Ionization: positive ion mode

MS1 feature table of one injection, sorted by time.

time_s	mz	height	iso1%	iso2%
864	243.888	5.2e1	-	-
864	550.533	1.1e1	-	-
864	182.190	9.8e0	-	-
864	927.248	9.1e0	-	-
864	156.986	6.9e0	-	-
864	141.985	4.9e1	-	-
864	584.473	6.1e0	-	-
865	156.992	1.0e1	-	-
865	223.989	2.7e1	-	-
865	113.965	1.4e1	-	-
866	313.908	1.4e1	-	-
866	596.614	6.1e0	-	-
866	142.993	2.1e1	-	-
866	636.636	9.1e0	-	-
867	101.508	1.8e1	-	-
867	114.014	1.5e1	-	-
867	408.371	1.0e1	-	-
867	664.680	7.1e0	-	-
867	291.881	7.1e0	-	-
868	270.094	1.3e1	-	-
868	634.610	1.0e1	-	-
868	495.454	6.7e0	-	-
869	570.440	1.0e1	-	-
869	101.004	9.1e0	-	-
869	256.909	1.2e1	-	-
870	560.528	8.1e0	-	-
870	245.883	3.3e1	-	-
870	538.533	1.3e1	-	-
870	550.535	1.0e1	-	-
870	401.293	6.1e0	-	-
871	438.385	7.1e0	-	-
871	562.510	1.3e1	-	-
871	182.196	1.2e1	-	-
872	117.960	1.6e1	-	-
872	580.578	1.4e1	-	-
872	590.543	1.1e1	-	-
872	244.880	9.1e0	-	-
872	112.091	6.5e0	-	-
872	483.274	1.0e1	-	-
872	618.608	1.0e1	-	-
872	101.966	6.1e0	-	-
873	538.520	1.3e1	-	-
873	144.985	1.2e1	-	-
873	442.459	1.1e1	-	-
873	579.573	9.1e0	-	-
873	165.987	1.8e1	-	-
873	101.505	1.5e1	-	-
873	610.602	1.1e1	-	-
874	448.247	3.2e1	-	-
874	284.912	2.8e1	-	-
874	553.548	1.0e1	-	-
875	632.609	9.1e0	-	-
875	541.177	2.4e1	-	-
875	102.128	1.2e1	-	-
875	484.493	1.2e1	-	-
876	286.896	1.3e1	31	-
876	117.956	1.1e1	-	-
876	100.955	8.1e0	-	-
876	495.476	6.7e0	-	-
876	141.979	4.9e1	-	-
876	552.541	2.0e1	-	-
876	380.340	1.2e1	-	-
877	245.880	3.0e1	-	-
877	496.480	2.0e1	-	-
877	639.130	1.6e1	-	-
877	101.010	1.0e1	-	-
877	506.247	1.5e1	-	-
877	658.623	1.1e1	-	-
878	186.976	3.5e1	-	-
878	540.196	2.2e1	-	-
878	138.976	1.2e1	-	-
878	512.516	8.1e0	-	-
878	448.256	3.8e1	-	-
878	110.018	1.7e1	-	-
878	244.883	1.2e1	-	-
878	137.964	7.1e0	-	-
879	505.259	5.2e1	-	-
879	466.264	4.6e1	-	-
879	646.603	1.4e1	-	-
879	156.996	1.0e1	-	-
879	538.517	1.0e1	-	-
879	483.279	2.0e1	-	-
879	410.359	7.1e0	-	-
880	540.176	1.7e1	-	-
880	158.962	1.5e1	-	-
880	490.435	1.0e1	-	-
880	640.144	1.0e1	-	-
880	676.657	7.1e0	-	-
880	311.256	4.8e1	-	-
880	532.490	9.3e0	-	-
881	142.994	1.9e1	-	-
881	241.891	1.8e1	-	-
881	522.506	1.4e1	-	-
881	590.548	1.0e1	-	-
881	185.988	6.1e0	-	-
881	510.484	1.5e1	-	-
881	125.970	1.2e1	-	-
881	113.963	1.0e1	-	-
881	587.482	7.1e0	-	-
882	270.098	4.7e1	-	-
882	541.186	3.0e1	-	-
882	508.474	2.1e1	-	-
882	551.539	1.0e1	-	-
882	433.225	8.1e0	-	-
883	182.193	1.2e1	-	-
883	408.348	1.0e1	-	-
883	583.594	7.1e0	-	-
883	145.958	3.4e1	-	-
883	560.514	1.7e1	-	-
883	623.610	9.1e0	-	-
884	448.253	5.1e1	-	-
884	650.656	1.4e1	-	-
884	338.336	1.2e1	-	-
884	622.620	1.1e1	-	-
884	607.585	9.1e0	-	-
884	101.006	1.2e1	-	-
885	522.479	1.8e1	-	-
885	604.590	1.4e1	-	-
885	125.976	1.0e1	-	-
886	541.193	2.9e1	-	-
886	563.525	8.1e0	-	-
886	100.009	2.1e1	-	-
886	564.542	1.8e1	-	-
886	482.471	1.6e1	-	-
886	542.546	7.5e0	-	-
887	467.273	2.0e1	-	-
887	548.510	1.8e1	-	-
887	526.522	1.7e1	-	-
887	562.542	1.7e1	-	-
887	494.812	1.4e1	-	-
887	573.512	9.1e0	-	-
887	478.430	1.0e1	-	-
887	101.966	8.1e0	-	-
888	302.974	1.7e1	-	-
888	542.205	8.3e0	-	-
888	245.876	3.2e1	-	-
888	110.019	1.8e1	-	-
888	314.276	1.0e1	-	-
889	566.557	1.6e1	-	-
889	156.991	1.2e1	-	-
889	258.908	9.0e0	-	-
889	620.596	1.8e1	-	-
889	468.440	1.6e1	-	-
890	466.261	3.0e1	-	-
890	141.956	2.1e1	-	-
890	101.012	1.4e1	-	-
890	215.889	6.1e0	-	-
890	270.100	2.9e1	-	-
890	142.989	2.6e1	-	-
890	590.557	2.2e1	-	-
890	622.620	1.4e1	-	-
890	688.667	1.3e1	-	-
890	113.964	1.0e1	-	-
891	580.564	2.4e1	-	-
891	659.622	1.2e1	-	-
891	593.579	1.2e1	-	-
891	282.281	9.1e0	-	-
891	619.601	1.0e1	-	-
891	927.248	8.1e0	-	-
892	284.911	3.6e1	-	-
892	542.192	1.2e1	-	-
892	470.454	1.1e1	-	-
892	103.959	1.0e1	-	-
892	549.520	9.1e0	-	-
892	563.534	1.2e1	-	-
892	553.546	9.6e0	-	-
892	631.609	8.1e0	-	-
892	131.532	7.1e0	-	-
893	258.916	1.0e1	-	-
893	468.280	6.1e0	-	-
893	245.878	4.3e1	-	-
893	138.980	1.4e1	-	-
893	100.957	1.2e1	-	-
893	408.366	1.0e1	-	-
893	476.423	8.1e0	-	-
894	496.474	2.0e1	-	-
894	110.016	1.8e1	-	-
895	313.906	1.4e1	-	-
895	247.877	1.1e1	-	-
895	149.024	6.1e0	-	-
895	182.966	4.2e1	-	-
895	522.498	2.3e1	-	-
895	207.018	7.1e0	-	-
896	550.529	2.7e1	48	-
896	117.959	1.7e1	-	-
896	498.497	1.5e1	-	-
896	649.642	1.3e1	-	-
896	445.307	7.5e0	-	-
896	564.532	2.5e1	-	-
896	606.579	2.3e1	-	-
896	494.465	2.3e1	-	-
896	552.556	2.2e1	-	-
896	156.995	1.8e1	-	-
896	634.639	1.7e1	-	-
896	102.127	1.0e1	-	-
897	245.882	4.7e1	-	-
897	580.583	2.4e1	-	-
897	596.600	2.0e1	-	-
897	539.538	1.0e1	-	-
897	552.538	3.1e1	-	-
